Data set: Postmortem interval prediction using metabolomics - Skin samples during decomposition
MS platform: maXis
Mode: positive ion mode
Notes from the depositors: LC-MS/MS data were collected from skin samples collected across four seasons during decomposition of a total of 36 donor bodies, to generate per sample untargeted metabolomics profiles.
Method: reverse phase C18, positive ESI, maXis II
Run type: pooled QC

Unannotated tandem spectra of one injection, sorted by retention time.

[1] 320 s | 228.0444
| m/z | rel. int. |
|---|---|
| 228.044 | 100 |
| 149.062 | 33 |
| 211.094 | 23 |
| 211.031 | 20 |
| 171.140 | 15 |
| 105.034 | 15 |
| 165.018 | 5 |

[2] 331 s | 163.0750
| m/z | rel. int. |
|---|---|
| 163.078 | 100 |
| 105.037 | 44 |

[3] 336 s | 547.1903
| m/z | rel. int. |
|---|---|
| 337.099 | 100 |
| 338.102 | 26 |
| 233.079 | 25 |
| 336.117 | 22 |
| 163.079 | 14 |
| 234.082 | 12 |
| 338.059 | 12 |
| 233.035 | 10 |
| 339.107 | 9 |
| 500.064 | 9 |
| 372.169 | 7 |
| 175.035 | 6 |
| 447.024 | 5 |
| 511.009 | 4 |
| 341.689 | 3 |
| 287.273 | 2 |

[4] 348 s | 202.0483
| m/z | rel. int. |
|---|---|
| 134.988 | 100 |
| 179.007 | 93 |

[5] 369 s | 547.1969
| m/z | rel. int. |
|---|---|
| 337.106 | 100 |
| 338.108 | 25 |
| 233.063 | 12 |
| 339.098 | 7 |
| 234.085 | 7 |
| 271.136 | 5 |
| 513.186 | 4 |
| 365.131 | 4 |
| 507.092 | 4 |
| 234.041 | 4 |
| 509.399 | 4 |
| 374.006 | 3 |
| 336.129 | 3 |
| 484.991 | 2 |
| 435.088 | 2 |

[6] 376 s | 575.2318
| m/z | rel. int. |
|---|---|
| 365.138 | 100 |
| 337.105 | 84 |
| 366.145 | 41 |
| 262.114 | 22 |
| 261.124 | 17 |
| 338.108 | 15 |
| 377.009 | 15 |
| 366.120 | 14 |
| 365.074 | 14 |
| 514.117 | 12 |
| 233.048 | 12 |
| 231.106 | 12 |
| 233.076 | 12 |
| 570.776 | 11 |
| 552.445 | 10 |
| 265.140 | 9 |
| 286.934 | 9 |
| 487.034 | 9 |
| 423.061 | 8 |
| 365.044 | 8 |
| 510.144 | 8 |
| 367.111 | 7 |
| 533.331 | 7 |
| 363.251 | 7 |
| 530.936 | 7 |
| 367.161 | 6 |
| 480.941 | 5 |
| 365.236 | 5 |

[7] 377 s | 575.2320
| m/z | rel. int. |
|---|---|
| 365.137 | 100 |
| 337.098 | 31 |
| 366.140 | 23 |
| 233.081 | 18 |
| 233.038 | 10 |
| 215.071 | 9 |
| 338.121 | 9 |
| 391.061 | 9 |
| 529.285 | 9 |
| 365.003 | 8 |
| 261.123 | 8 |
| 340.058 | 8 |
| 247.175 | 7 |
| 250.145 | 7 |
| 261.081 | 7 |
| 273.021 | 7 |
| 314.217 | 7 |
| 365.073 | 6 |
| 193.069 | 6 |
| 335.965 | 6 |
| 262.041 | 6 |
| 304.746 | 5 |
| 337.004 | 5 |
| 367.139 | 5 |
| 375.190 | 5 |
| 539.190 | 4 |
| 339.184 | 4 |
| 332.272 | 4 |
| 243.113 | 3 |
| 432.840 | 3 |
| 274.877 | 3 |
| 339.081 | 3 |

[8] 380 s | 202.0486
| m/z | rel. int. |
|---|---|
| 202.051 | 100 |
| 163.018 | 15 |
| 135.096 | 11 |

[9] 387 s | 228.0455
| m/z | rel. int. |
|---|---|
| 189.109 | 100 |
| 212.100 | 94 |
| 130.998 | 57 |

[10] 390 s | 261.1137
| m/z | rel. int. |
|---|---|
| 261.114 | 100 |
| 203.030 | 17 |

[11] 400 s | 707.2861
| m/z | rel. int. |
|---|---|
| 365.133 | 100 |
| 366.127 | 36 |
| 337.104 | 23 |
| 357.015 | 10 |
| 365.062 | 8 |
| 409.017 | 7 |
| 390.905 | 6 |
| 337.051 | 6 |
| 617.195 | 6 |
| 408.068 | 6 |
| 449.078 | 6 |
| 373.987 | 6 |
| 650.241 | 6 |
| 357.079 | 5 |
| 364.764 | 5 |
| 705.148 | 5 |
| 583.975 | 5 |
| 417.062 | 5 |
| 367.181 | 4 |
| 299.113 | 3 |

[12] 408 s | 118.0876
| m/z | rel. int. |
|---|---|
| 118.087 | 100 |
| 118.130 | 17 |

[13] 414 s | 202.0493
| m/z | rel. int. |
|---|---|
| 202.047 | 100 |
| 134.044 | 14 |

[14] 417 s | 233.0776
| m/z | rel. int. |
|---|---|
| 100.687 | 100 |
| 191.025 | 62 |
| 210.952 | 42 |
| 204.457 | 23 |

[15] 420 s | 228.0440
| m/z | rel. int. |
|---|---|
| 228.044 | 100 |
| 149.055 | 16 |
| 213.143 | 14 |
| 193.122 | 14 |
| 185.015 | 9 |

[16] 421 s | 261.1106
| m/z | rel. int. |
|---|---|
| 203.006 | 100 |
| 245.082 | 77 |
| 98.022 | 32 |

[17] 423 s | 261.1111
| m/z | rel. int. |
|---|---|
| 261.115 | 100 |
| 219.105 | 9 |
| 240.054 | 7 |
| 217.199 | 5 |
| 221.105 | 4 |
| 204.037 | 4 |
| 205.899 | 3 |
| 206.210 | 3 |
| 253.162 | 3 |

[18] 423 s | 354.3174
| m/z | rel. int. |
|---|---|
| 354.321 | 100 |
| 331.309 | 49 |
| 97.101 | 30 |
| 313.279 | 25 |
| 139.142 | 22 |
| 335.284 | 18 |
| 222.058 | 17 |
| 332.270 | 17 |
| 338.985 | 15 |
| 296.295 | 14 |
| 237.110 | 11 |
| 350.331 | 8 |
| 332.082 | 5 |
| 332.660 | 5 |

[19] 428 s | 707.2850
| m/z | rel. int. |
|---|---|
| 365.137 | 100 |
| 366.144 | 42 |
| 337.098 | 15 |
| 365.059 | 10 |
| 395.056 | 10 |
| 320.229 | 8 |
| 157.083 | 6 |
| 395.094 | 6 |
| 690.972 | 6 |
| 331.211 | 6 |
| 173.107 | 5 |
| 187.001 | 5 |
| 367.091 | 5 |
| 338.108 | 5 |
| 352.911 | 4 |
| 508.667 | 4 |
| 704.196 | 4 |
| 413.056 | 3 |
| 668.368 | 3 |
| 366.089 | 3 |
| 369.205 | 3 |
| 364.936 | 2 |
| 474.697 | 2 |

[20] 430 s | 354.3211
| m/z | rel. int. |
|---|---|
| 354.320 | 100 |
| 331.300 | 44 |
| 333.315 | 37 |
| 313.306 | 34 |
| 338.324 | 32 |
| 208.217 | 25 |
| 349.322 | 21 |
| 268.255 | 20 |
| 334.092 | 20 |
| 138.875 | 19 |
| 339.361 | 18 |
| 234.045 | 17 |
| 332.050 | 16 |
| 331.078 | 15 |
| 350.321 | 15 |
| 332.308 | 14 |
| 352.357 | 14 |
| 267.232 | 12 |
| 285.128 | 10 |
| 201.975 | 7 |
| 333.264 | 7 |

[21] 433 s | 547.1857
| m/z | rel. int. |
|---|---|
| 337.107 | 100 |
| 338.106 | 22 |
| 233.077 | 19 |
| 339.121 | 9 |
| 233.050 | 9 |
| 230.148 | 6 |
| 339.217 | 5 |
| 129.054 | 5 |
| 504.128 | 5 |
| 409.210 | 5 |
| 365.129 | 3 |
| 503.165 | 3 |
| 545.379 | 2 |

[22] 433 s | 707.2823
| m/z | rel. int. |
|---|---|
| 365.141 | 100 |
| 337.114 | 20 |
| 366.139 | 18 |
| 366.116 | 11 |
| 365.052 | 10 |
| 423.124 | 8 |
| 200.956 | 6 |
| 496.804 | 6 |
| 364.674 | 5 |
| 243.057 | 4 |
| 397.205 | 4 |
| 233.172 | 4 |
| 389.206 | 4 |
| 507.948 | 4 |
| 367.134 | 4 |
| 254.988 | 4 |
| 379.155 | 4 |
| 367.111 | 4 |
| 687.419 | 4 |
| 365.863 | 4 |
| 394.993 | 4 |
| 360.928 | 3 |
| 575.073 | 3 |
| 626.871 | 3 |
| 469.456 | 3 |
| 409.066 | 3 |
| 364.927 | 2 |

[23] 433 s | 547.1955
| m/z | rel. int. |
|---|---|
| 337.104 | 100 |
| 233.087 | 17 |
| 338.110 | 14 |
| 338.940 | 7 |
| 213.045 | 7 |
| 252.120 | 5 |
| 338.041 | 5 |
| 284.917 | 5 |
| 414.864 | 5 |
| 491.058 | 5 |
| 324.770 | 4 |
| 233.011 | 4 |
| 250.905 | 4 |
| 408.090 | 3 |
| 476.839 | 3 |
| 372.014 | 3 |
| 397.154 | 3 |

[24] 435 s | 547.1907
| m/z | rel. int. |
|---|---|
| 337.100 | 100 |
| 338.098 | 29 |
| 233.078 | 23 |
| 233.058 | 19 |
| 262.885 | 13 |
| 234.082 | 10 |
| 337.010 | 10 |
| 339.097 | 9 |
| 267.055 | 8 |
| 339.038 | 6 |
| 339.178 | 6 |
| 352.858 | 6 |
| 535.232 | 5 |
| 338.270 | 4 |
| 422.704 | 4 |
| 269.915 | 4 |

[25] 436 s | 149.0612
| m/z | rel. int. |
|---|---|
| 149.059 | 100 |
| 105.028 | 16 |
| 105.015 | 10 |
| 94.120 | 9 |

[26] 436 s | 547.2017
| m/z | rel. int. |
|---|---|
| 337.103 | 100 |
| 338.114 | 30 |
| 233.074 | 19 |
| 337.028 | 11 |
| 199.030 | 11 |
| 234.089 | 8 |
| 321.901 | 8 |
| 219.041 | 7 |
| 172.102 | 7 |
| 374.763 | 6 |
| 353.010 | 5 |
| 326.994 | 5 |
| 339.113 | 5 |
| 340.678 | 5 |
| 301.066 | 5 |
| 352.956 | 3 |
| 228.988 | 3 |
| 485.059 | 3 |
| 409.902 | 3 |

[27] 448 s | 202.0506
| m/z | rel. int. |
|---|---|
| 202.050 | 100 |
| 87.288 | 6 |
| 87.435 | 4 |

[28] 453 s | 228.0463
| m/z | rel. int. |
|---|---|
| 228.050 | 100 |
| 212.096 | 13 |
| 211.103 | 12 |
| 209.118 | 12 |
| 209.823 | 12 |
| 211.062 | 12 |

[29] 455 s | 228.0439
| m/z | rel. int. |
|---|---|
| 211.208 | 100 |
| 204.966 | 84 |
| 211.091 | 81 |
| 157.131 | 30 |

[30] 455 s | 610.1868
| m/z | rel. int. |
|---|---|
| 355.074 | 100 |
| 610.185 | 50 |
| 240.095 | 40 |
| 337.100 | 39 |
| 299.063 | 31 |
| 285.012 | 26 |
| 356.069 | 25 |
| 241.085 | 23 |
| 284.978 | 23 |
| 239.105 | 20 |
| 281.029 | 18 |
| 374.057 | 18 |
| 357.063 | 17 |
| 371.108 | 15 |
| 472.907 | 15 |
| 579.109 | 15 |
| 357.023 | 14 |
| 577.078 | 14 |
| 356.927 | 13 |
| 269.981 | 13 |
| 297.086 | 13 |
| 267.164 | 12 |
| 578.127 | 12 |
| 317.091 | 11 |
| 249.072 | 11 |
| 237.216 | 10 |
| 304.001 | 10 |
| 418.999 | 10 |
| 221.073 | 10 |
| 280.239 | 10 |
| 270.977 | 9 |
| 225.051 | 8 |
| 265.019 | 8 |
| 373.047 | 8 |
| 607.415 | 8 |
| 588.052 | 8 |

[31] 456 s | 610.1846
| m/z | rel. int. |
|---|---|
| 355.076 | 100 |
| 285.016 | 63 |
| 356.069 | 58 |
| 299.069 | 53 |
| 300.059 | 43 |
| 269.156 | 33 |
| 167.029 | 29 |
| 365.144 | 27 |
| 268.005 | 26 |
| 355.016 | 26 |
| 161.129 | 25 |
| 186.124 | 24 |
| 326.976 | 24 |
| 336.997 | 21 |
| 239.062 | 21 |
| 337.090 | 21 |
| 286.004 | 20 |
| 328.785 | 20 |
| 344.964 | 20 |
| 498.348 | 20 |
| 356.014 | 17 |
| 433.034 | 17 |
| 197.035 | 17 |
| 254.831 | 17 |
| 281.046 | 16 |
| 359.034 | 15 |
| 239.104 | 15 |
| 266.986 | 15 |
| 414.985 | 15 |
| 221.087 | 14 |
| 240.036 | 14 |
| 345.951 | 14 |
| 373.086 | 13 |
| 418.979 | 13 |
| 293.154 | 12 |
| 299.043 | 12 |

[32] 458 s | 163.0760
| m/z | rel. int. |
|---|---|
| 163.080 | 100 |
| 105.037 | 32 |
| 106.031 | 12 |
| 91.030 | 6 |
| 142.987 | 3 |
| 157.973 | 3 |

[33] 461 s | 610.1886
| m/z | rel. int. |
|---|---|
| 355.068 | 100 |
| 610.183 | 77 |
| 239.098 | 39 |
| 299.065 | 34 |
| 337.101 | 24 |
| 356.066 | 23 |
| 284.991 | 20 |
| 221.091 | 20 |
| 421.002 | 17 |
| 259.068 | 17 |
| 418.987 | 16 |
| 239.072 | 16 |
| 241.085 | 15 |
| 300.049 | 14 |
| 374.068 | 14 |
| 357.040 | 13 |
| 416.014 | 13 |
| 419.975 | 13 |
| 270.956 | 12 |
| 267.153 | 11 |
| 344.983 | 11 |
| 426.720 | 11 |
| 567.186 | 11 |
| 282.067 | 10 |
| 408.061 | 10 |
| 490.079 | 10 |
| 192.107 | 10 |
| 418.917 | 10 |
| 417.038 | 9 |
| 214.975 | 9 |
| 240.066 | 9 |
| 167.058 | 9 |
| 371.087 | 9 |
| 489.028 | 9 |
| 354.963 | 9 |
| 267.000 | 8 |

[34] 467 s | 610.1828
| m/z | rel. int. |
|---|---|
| 355.074 | 100 |
| 610.180 | 81 |
| 239.091 | 44 |
| 285.012 | 43 |
| 299.068 | 36 |
| 373.087 | 31 |
| 356.083 | 18 |
| 356.042 | 17 |
| 267.010 | 17 |
| 357.076 | 16 |
| 418.982 | 15 |
| 167.063 | 14 |
| 337.091 | 14 |
| 366.138 | 13 |
| 374.075 | 12 |
| 344.978 | 11 |
| 241.102 | 11 |
| 301.053 | 11 |
| 295.166 | 10 |
| 356.007 | 9 |
| 302.052 | 8 |
| 240.102 | 8 |
| 417.037 | 8 |
| 593.154 | 8 |
| 268.971 | 8 |
| 489.046 | 8 |
| 286.010 | 8 |
| 577.115 | 8 |
| 209.006 | 7 |
| 223.065 | 7 |
| 267.170 | 7 |
| 269.947 | 7 |
| 270.987 | 7 |
| 281.041 | 7 |
| 303.041 | 7 |
| 267.108 | 7 |

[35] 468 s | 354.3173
| m/z | rel. int. |
|---|---|
| 331.295 | 100 |
| 354.318 | 80 |
| 349.305 | 42 |
| 230.139 | 36 |
| 102.047 | 30 |
| 222.031 | 30 |
| 332.317 | 30 |
| 275.336 | 25 |
| 237.113 | 25 |
| 99.059 | 20 |
| 257.183 | 20 |
| 313.307 | 19 |
| 313.233 | 15 |
| 332.662 | 10 |
| 285.050 | 9 |
| 330.986 | 8 |
| 332.999 | 8 |
| 121.069 | 5 |
| 333.956 | 5 |

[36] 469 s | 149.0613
| m/z | rel. int. |
|---|---|
| 149.061 | 100 |
| 105.036 | 13 |
| 80.948 | 10 |

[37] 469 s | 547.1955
| m/z | rel. int. |
|---|---|
| 337.103 | 100 |
| 233.081 | 13 |
| 338.098 | 13 |
| 338.136 | 12 |
| 393.964 | 9 |
| 286.974 | 8 |
| 340.026 | 8 |
| 395.236 | 7 |
| 258.829 | 7 |
| 489.301 | 6 |
| 407.046 | 5 |
| 337.786 | 4 |
| 319.767 | 3 |
| 339.080 | 3 |

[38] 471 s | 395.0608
| m/z | rel. int. |
|---|---|
| 337.102 | 100 |
| 353.257 | 30 |
| 93.073 | 25 |
| 251.210 | 22 |
| 373.169 | 20 |
| 329.181 | 20 |
| 366.150 | 19 |
| 353.309 | 19 |
| 365.186 | 17 |
| 377.342 | 16 |
| 184.881 | 13 |
| 393.269 | 10 |
| 93.113 | 7 |
| 365.704 | 7 |
| 209.802 | 4 |

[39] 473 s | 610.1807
| m/z | rel. int. |
|---|---|
| 610.188 | 100 |
| 355.072 | 80 |
| 285.010 | 37 |
| 299.067 | 24 |
| 357.071 | 17 |
| 373.071 | 15 |
| 356.081 | 14 |
| 239.085 | 14 |
| 356.051 | 12 |
| 300.049 | 11 |
| 371.102 | 10 |
| 357.044 | 10 |
| 418.981 | 10 |
| 384.955 | 9 |
| 281.050 | 9 |
| 266.139 | 9 |
| 287.012 | 8 |
| 415.042 | 8 |
| 300.074 | 8 |
| 150.047 | 8 |
| 286.005 | 8 |
| 182.086 | 8 |
| 337.078 | 7 |
| 167.058 | 7 |
| 250.972 | 7 |
| 268.166 | 7 |
| 240.095 | 7 |
| 266.056 | 7 |
| 216.920 | 6 |
| 259.076 | 6 |
| 371.065 | 6 |
| 299.008 | 6 |
| 269.131 | 6 |
| 374.050 | 6 |
| 374.084 | 6 |
| 269.984 | 6 |

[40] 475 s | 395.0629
| m/z | rel. int. |
|---|---|
| 337.106 | 100 |
| 278.808 | 21 |
| 273.044 | 15 |
| 337.055 | 15 |
| 338.102 | 15 |
| 337.003 | 13 |
| 195.131 | 12 |
| 378.114 | 9 |
| 362.072 | 8 |
| 361.196 | 7 |
| 115.088 | 6 |
| 211.923 | 5 |
| 95.081 | 4 |
